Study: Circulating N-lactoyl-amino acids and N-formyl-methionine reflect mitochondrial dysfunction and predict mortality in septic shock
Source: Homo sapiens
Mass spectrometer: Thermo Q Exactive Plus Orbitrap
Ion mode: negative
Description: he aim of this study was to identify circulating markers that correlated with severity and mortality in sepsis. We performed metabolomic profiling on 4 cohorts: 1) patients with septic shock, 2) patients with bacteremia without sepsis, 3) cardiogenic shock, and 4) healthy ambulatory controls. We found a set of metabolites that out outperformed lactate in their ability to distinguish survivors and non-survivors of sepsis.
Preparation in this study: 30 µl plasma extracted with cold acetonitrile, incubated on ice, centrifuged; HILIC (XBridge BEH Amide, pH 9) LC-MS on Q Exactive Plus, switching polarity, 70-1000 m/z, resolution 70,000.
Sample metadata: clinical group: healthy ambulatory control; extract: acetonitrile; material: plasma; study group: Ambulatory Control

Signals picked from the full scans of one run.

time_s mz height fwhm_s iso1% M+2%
351 962.050 2.7e5 7 - -
351 780.503 2.3e5 6 - -
351 96.759 2.2e5 30 - -
351 122.025 1.6e5 18 - -
351 468.696 1.5e5 13 - -
351 117.259 1.4e5 14 - -
351 691.194 1.3e5 8 - -
351 444.985 1.2e5 8 - -
351 124.048 1.2e5 25 - -
352 537.017 5.4e5 20 - -
352 121.044 3.0e5 6 - -
352 973.029 2.1e5 5 - -
352 787.989 1.3e5 6 - -
352 82.114 1.2e5 16 - -
353 686.018 2.0e5 10 - -
353 944.006 1.9e5 15 88 -
353 616.019 1.7e5 29 - -
354 313.114 5.9e5 5 - -
354 801.087 4.4e5 6 - -
354 210.050 4.3e5 6 - -
354 743.044 3.2e5 6 - -
354 223.035 3.0e5 30 - -
354 883.089 2.7e5 5 - -
354 511.027 2.2e5 9 - -
354 469.002 2.1e5 18 - -
354 636.045 1.1e5 10 - -
356 495.057 5.3e5 7 - -
356 73.030 4.5e5 15 - -
356 661.042 3.7e5 6 - -
356 577.059 3.7e5 7 - -
356 176.044 3.0e5 10 - -
356 109.041 1.6e5 18 - -
357 422.054 3.4e5 6 - -
357 387.282 3.2e5 17 - -
357 400.072 2.7e5 9 - -
357 838.043 2.7e5 13 - -
357 386.993 2.7e5 20 - -
357 183.014 2.5e5 28 - -
357 142.077 1.6e5 15 - -
357 886.468 1.5e5 13 - -
358 258.047 4.1e5 12 - -
358 681.067 2.4e5 7 - -
358 275.097 2.3e5 5 - -
358 292.003 1.5e5 15 - -
358 195.051 9.9e4 14 - -
359 514.051 4.6e5 7 - -
359 340.051 2.9e5 7 - -
359 599.064 2.8e5 7 - -
359 172.033 1.8e5 8 - -
359 126.017 1.8e5 13 - -
359 833.486 1.3e5 7 - -
359 763.463 1.1e5 9 - -
360 517.061 5.7e5 9 - -
360 295.052 4.7e5 9 - -
360 377.055 3.4e5 7 - -
360 211.030 3.0e5 7 - -
360 106.986 3.0e5 32 - -
360 541.062 1.6e5 6 - -
360 293.034 1.5e5 5 - -
360 115.077 1.2e5 43 - -
360 124.007 1.1e5 14 - -
361 459.059 2.2e5 7 - -
361 113.036 2.1e5 8 - -
361 91.030 1.8e5 9 - -
361 127.004 1.2e5 14 - -
361 99.020 9.6e4 10 - -
363 401.056 2.5e5 5 - -
363 93.010 1.4e5 10 - -
363 223.082 1.1e5 9 - -
364 319.052 5.1e5 5 - -
365 307.115 4.7e5 5 - -
365 81.991 2.7e5 21 - -
365 354.016 1.3e5 9 - -
365 115.040 1.3e5 17 - -
365 136.052 1.2e5 6 - -
365 84.991 8.9e4 9 - -
366 420.098 4.5e5 6 - -
366 332.035 3.6e5 5 - -
366 228.049 3.3e5 6 - -
366 179.038 3.2e5 18 - -
366 313.135 3.0e5 5 - -
366 502.101 2.4e5 8 - -
366 221.067 1.9e5 23 - -
366 700.954 1.5e5 9 - -
367 461.149 3.0e5 5 - -
367 414.037 2.7e5 5 - -
367 373.126 2.6e5 5 - -
367 352.997 2.1e5 5 - -
367 414.087 1.8e5 5 - -
367 584.104 1.7e5 5 - -
367 496.040 1.2e5 5 - -
368 223.129 2.6e5 15 - -
368 113.993 2.3e5 33 - -
368 341.109 2.2e5 6 - -
368 802.953 2.0e5 21 - -
368 331.000 1.9e5 10 - -
368 565.969 1.8e5 17 - -
368 143.991 1.7e5 7 - -
369 594.990 5.2e5 9 - -
369 329.988 1.8e5 21 - -
369 512.987 1.2e5 9 - -
369 223.058 8.9e4 17 - -
371 791.982 6.3e5 8 30 -
371 832.983 4.6e5 9 - -
371 897.946 2.7e5 9 - -
371 97.027 2.4e5 17 - -
371 792.484 2.4e5 9 78 -
371 966.959 2.4e5 16 - -
371 553.988 2.4e5 30 - -
371 73.002 2.0e5 9 - -
371 673.029 1.9e5 9 - -
371 741.956 1.8e5 15 - -
371 845.466 1.6e5 24 - -
371 142.077 1.5e5 10 - -
371 681.460 1.5e5 14 93 -
371 278.986 1.3e5 13 - -
371 125.993 1.1e5 10 - -
372 721.960 5.6e5 8 - -
372 647.972 5.0e5 8 - -
372 822.007 4.9e5 9 - -
372 304.847 4.4e5 13 - -
372 885.965 4.3e5 9 - -
372 688.974 4.2e5 12 - -
372 635.992 4.1e5 9 - -
372 710.481 3.7e5 8 51 -
372 884.957 3.7e5 17 - -
372 739.502 3.7e5 10 - -
372 669.480 3.6e5 12 48 -
372 545.973 3.1e5 12 - -
372 155.033 3.1e5 32 - -
372 780.503 2.3e5 8 - -
372 328.000 2.2e5 10 - -
372 587.476 2.2e5 8 - -
372 768.020 2.2e5 5 - -
372 782.957 1.9e5 9 - -
372 292.011 1.9e5 8 - -
372 909.926 1.8e5 9 - -
372 979.948 1.8e5 6 - -
372 731.013 1.7e5 5 - -
372 374.015 1.7e5 9 - -
373 70.340 6.3e5 7 - -
373 803.962 5.4e5 8 - -
373 780.000 5.4e5 8 - -
373 305.047 4.7e5 28 - -
373 657.499 4.5e5 6 - -
373 606.971 3.3e5 12 - -
373 79.452 3.1e5 6 - -
373 815.943 2.9e5 7 - -
373 472.037 2.5e5 9 - -
373 575.495 2.5e5 9 - -
373 676.992 2.4e5 10 - -
373 897.508 2.1e5 10 - -
373 126.006 1.8e5 31 - -
373 770.977 1.8e5 16 - -
373 944.005 1.6e5 6 - -
373 410.004 1.5e5 13 - -
373 371.015 1.3e5 7 - -
373 109.986 1.2e5 23 - -
374 223.029 5.2e5 32 - -
374 860.996 5.1e5 8 - -
374 533.991 3.6e5 10 - -
374 873.985 3.5e5 9 - -
374 534.017 3.4e5 8 - -
374 222.910 3.4e5 31 - -
374 751.482 3.4e5 9 51 -
374 868.925 3.0e5 7 - -
374 386.776 2.7e5 30 - -
374 967.968 2.6e5 7 - -
374 592.029 2.5e5 13 - -
374 950.928 2.0e5 16 - -
374 722.461 1.9e5 21 - -
374 504.972 1.6e5 13 - -
374 442.993 1.6e5 6 - -
374 126.017 1.6e5 24 - -
374 123.956 1.0e5 18 - -
375 413.171 6.0e5 5 - -
375 598.955 4.0e5 12 - -
375 639.956 3.0e5 10 - -
375 495.173 2.8e5 5 - -
375 81.991 2.7e5 10 - -
375 272.013 2.0e5 13 - -
375 108.007 1.9e5 33 - -
375 856.944 1.7e5 21 - -
375 720.950 1.5e5 16 - -
375 123.049 1.1e5 16 - -
376 368.977 5.9e5 15 - -
376 516.951 1.3e5 13 - -
376 123.026 1.2e5 3 - -
378 131.083 6.1e5 4 - -
378 132.030 5.8e5 5 - -
378 87.009 5.8e5 6 - -
378 286.974 5.0e5 6 - -
378 222.062 5.0e5 4 - -
378 166.984 3.8e5 10 - -
378 663.047 2.6e5 4 - -
378 164.978 2.1e5 10 - -
378 127.051 1.9e5 4 - -
378 687.008 1.9e5 6 - -
378 270.943 1.6e5 5 - -
378 125.025 1.5e5 4 - -
